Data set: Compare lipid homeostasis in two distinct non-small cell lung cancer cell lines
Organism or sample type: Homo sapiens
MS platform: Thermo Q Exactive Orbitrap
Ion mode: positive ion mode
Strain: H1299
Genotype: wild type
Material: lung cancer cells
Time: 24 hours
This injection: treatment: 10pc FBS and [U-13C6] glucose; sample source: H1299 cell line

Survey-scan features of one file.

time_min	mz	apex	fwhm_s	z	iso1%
15.63	672.7094	2.7e5	6	-	-
15.63	845.7296	2.5e5	8	1	52
15.64	841.7162	1.1e6	8	1	58
15.64	656.6574	8.7e5	5	1	68
15.64	927.8236	2.4e5	23	-	-
15.65	906.2601	2.4e6	5	1	80
15.65	828.6847	5.6e5	12	1	56
15.67	814.7145	6.1e5	6	-	-
15.67	810.7561	4.2e5	31	-	-
15.67	598.5980	2.9e5	6	-	-
15.67	824.6153	2.5e5	7	1	51
15.68	604.6189	2.8e5	6	-	-
15.68	623.6022	2.7e5	6	-	-
15.68	634.5777	2.6e5	11	1	58
15.68	589.5681	2.4e5	6	-	-
15.68	893.9221	1.8e6	26	1	68
15.68	890.9121	1.7e6	26	-	-
15.68	885.8952	1.4e6	25	-	-
15.68	802.6333	1.4e6	7	1	54
15.68	582.5447	8.1e5	6	1	38
15.68	629.6227	7.6e5	6	-	-
15.68	592.5787	6.8e5	6	1	55
15.68	594.5849	6.1e5	6	1	55
15.68	876.6849	5.9e5	8	1	58
15.68	590.5718	4.9e5	6	-	-
15.68	626.6125	4.6e5	6	-	-
15.68	596.5918	4.4e5	5	-	-
15.68	926.8203	3.9e5	23	-	-
15.68	619.5885	3.8e5	6	-	-
15.68	806.6462	3.2e5	7	1	54
15.68	624.6057	2.6e5	7	-	-
15.68	637.6502	2.5e5	2	-	-
15.68	588.5648	2.5e5	6	-	-
15.68	584.5515	2.4e5	5	-	-
15.69	614.5722	2.1e6	6	1	37
15.69	888.9053	1.6e6	23	-	-
15.69	627.6160	7.7e5	6	1	63
15.69	617.5820	7.5e5	6	1	56
15.69	619.5277	6.8e5	6	1	44
15.69	625.6092	4.7e5	7	-	-
15.69	1002.7830	4.4e5	6	1	50
15.69	591.5749	4.2e5	5	-	-
15.69	639.6559	3.4e5	3	-	-
15.69	602.6115	3.4e5	5	-	-
15.69	597.5949	3.1e5	5	-	-
15.69	600.6044	2.7e5	5	-	-
15.69	606.6246	2.6e5	6	1	61
15.69	605.6218	2.4e5	4	-	-
15.70	594.5944	5.7e5	6	-	-
15.70	580.5975	4.0e5	6	1	41
15.71	573.5743	3.3e5	6	-	-
15.72	895.9289	1.2e6	24	1	52
15.72	596.6013	7.5e5	6	1	42
15.72	576.5842	6.2e5	6	-	-
15.72	592.5879	6.0e5	6	-	-
15.72	578.5907	6.0e5	6	1	49
15.72	574.5773	4.9e5	7	-	-
15.72	595.5981	4.2e5	6	-	-
15.72	577.5874	4.1e5	6	-	-
15.72	575.5813	3.9e5	6	-	-
15.72	591.5848	3.5e5	6	-	-
15.72	586.5682	3.3e5	7	1	56
15.72	590.5815	3.3e5	7	-	-
15.72	572.5714	2.7e5	7	-	-
15.72	606.5431	2.5e5	7	-	-
15.73	871.8485	1.6e6	26	-	-
15.73	886.8986	1.2e6	26	-	-
15.73	584.5612	1.0e6	7	1	43
15.73	566.5505	7.9e5	6	1	40
15.73	832.6622	7.2e5	7	1	60
15.73	753.4289	6.4e5	5	1	35
15.73	704.6339	5.8e5	15	1	51
15.73	598.6084	5.1e5	7	-	-
15.73	550.5683	4.8e5	6	1	58
15.73	563.5404	4.7e5	7	1	43
15.73	568.5572	2.8e5	6	-	-
15.73	600.6159	2.4e5	7	-	-
15.74	891.9154	2.1e6	23	1	74
15.74	889.9087	2.1e6	24	-	-
15.74	872.8519	1.6e6	25	-	-
15.74	828.6490	1.2e6	7	1	56
15.74	581.5514	5.2e5	6	1	37
15.74	540.5347	4.2e5	6	1	39
15.74	568.5787	4.2e5	5	-	-
15.74	549.5649	3.3e5	6	-	-
15.74	562.6086	3.1e5	6	-	-
15.74	578.6121	2.5e5	6	-	-
15.75	867.8352	2.3e6	26	-	-
15.75	887.9020	1.5e6	27	-	-
15.75	869.8418	1.3e6	26	-	-
15.75	853.7876	9.4e5	23	1	48
15.75	859.7304	5.7e5	9	-	-
15.75	552.5749	5.1e5	6	1	49
15.75	548.5615	4.4e5	5	-	-
15.75	537.5246	4.1e5	6	1	38
15.75	902.7035	2.8e5	8	1	75
15.75	886.8377	2.5e5	22	1	70
15.75	706.6710	2.4e5	6	-	-
15.75	874.8586	2.4e6	24	-	-
15.75	846.6740	4.5e5	7	1	46
15.75	882.8241	3.8e5	21	1	76
15.76	848.6957	7.3e5	12	-	-
15.76	861.7375	5.3e5	10	1	62
15.76	857.7235	4.9e5	10	-	-
15.76	858.7268	4.3e5	10	-	-
15.77	849.6981	6.9e5	12	1	69
15.77	860.7338	4.5e5	9	-	-
15.77	854.7137	3.7e5	8	-	-
15.78	855.7171	4.4e5	8	1	84
15.79	870.7844	2.7e5	24	-	-
15.80	852.6854	1.4e6	8	1	54
15.80	826.7144	3.7e5	7	1	60
15.80	665.6718	2.9e5	7	1	60
15.81	832.7345	2.4e5	6	-	-
15.81	653.6317	1.2e6	8	-	-
15.81	844.6807	1.1e6	13	1	55
15.81	880.8176	3.0e5	22	-	-
15.81	663.6649	2.8e5	7	-	-
15.81	658.5884	2.5e5	8	1	66
15.82	862.8185	2.1e6	24	-	-
15.82	634.6139	1.7e6	7	1	39
15.82	645.6047	1.3e6	7	1	46
15.82	868.8385	1.3e6	26	-	-
15.82	651.6251	7.6e5	8	-	-
15.82	652.6284	7.1e5	8	-	-
15.82	659.6518	6.8e5	7	1	41
15.82	856.7984	3.9e5	24	-	-
15.82	612.5740	2.9e5	7	-	-
15.82	667.6787	2.7e5	7	1	56
15.82	879.8150	2.7e5	27	-	-
15.82	881.8212	2.7e5	23	-	-
15.83	655.6385	1.4e6	7	1	55
15.83	870.8451	1.2e6	25	-	-
15.83	858.8052	8.3e5	23	-	-
15.83	610.5673	8.1e5	7	1	42
15.83	622.6077	6.7e5	7	1	45
15.83	616.5879	5.4e5	8	-	-
15.83	619.5978	5.2e5	7	-	-
15.83	650.6216	4.7e5	7	-	-
15.83	868.7783	2.7e5	22	-	-
15.84	860.8118	1.5e6	24	-	-
15.84	859.8085	1.2e6	25	-	-
15.84	654.6352	8.2e5	8	-	-
15.84	847.6914	5.2e5	12	-	-
15.84	649.6182	4.5e5	7	-	-
15.84	842.7080	4.5e5	6	-	-
15.84	855.7951	4.2e5	21	-	-
15.84	624.6147	3.8e5	7	1	57
15.84	881.7108	3.4e5	8	1	55
15.84	648.6149	3.3e5	7	-	-
15.84	614.5823	2.6e5	7	-	-
15.85	861.8152	2.3e6	24	-	-
15.85	640.5880	2.2e6	6	1	43
15.85	643.5983	1.7e6	7	1	47
15.85	878.7009	1.1e6	9	1	60
15.85	620.6011	8.4e5	7	1	59
15.85	618.5945	7.7e5	7	-	-
15.85	857.8016	6.2e5	25	-	-
15.85	645.5434	5.1e5	7	-	-
15.85	648.5535	4.9e5	7	1	39
15.85	757.6765	4.5e5	7	1	46
15.85	846.6887	4.3e5	13	-	-
15.85	617.5913	4.2e5	8	-	-
15.85	615.5849	2.8e5	7	-	-
15.86	608.5609	1.2e6	7	1	46
15.86	756.6721	5.2e5	6	-	-
15.86	624.6294	3.8e5	7	1	43
15.86	676.6614	3.7e5	7	1	39
15.88	605.5509	1.6e6	7	1	38
15.88	853.7271	9.7e5	24	-	-
15.88	611.6209	2.9e5	7	-	-
15.88	609.6141	2.8e5	6	1	63
15.89	822.6748	1.6e6	8	1	59
15.89	922.7875	6.8e5	19	-	-
15.89	957.7893	3.6e5	29	-	-
15.89	613.6276	3.4e5	6	1	44
15.89	698.6662	2.6e5	7	-	-
15.90	852.7846	1.2e6	25	-	-
15.90	883.7394	5.1e5	10	-	-
15.90	834.7925	4.0e5	36	-	-
15.90	892.6774	2.8e5	11	-	-
15.91	877.7193	1.7e6	10	1	55
15.91	874.6313	4.9e5	7	1	69
15.91	668.6562	4.5e5	7	1	54
15.91	856.6623	4.1e5	6	1	62
15.91	601.5874	3.8e5	7	1	43
15.91	890.7628	3.2e5	8	-	-
15.92	873.7061	1.7e6	9	-	-
15.93	870.6960	2.3e6	10	1	56
15.93	891.7657	3.3e5	10	1	60
15.94	874.7094	2.0e6	8	-	-
15.94	648.6295	1.9e6	6	1	45
15.94	875.7127	1.9e6	9	1	87
15.94	954.8407	8.6e5	39	-	-
15.94	854.7307	6.1e5	24	-	-
15.94	884.7424	5.8e5	9	-	-
15.94	885.7460	5.7e5	9	-	-
15.94	887.7524	5.6e5	10	1	78
15.94	882.7359	5.5e5	10	-	-
15.94	886.7493	5.4e5	10	-	-
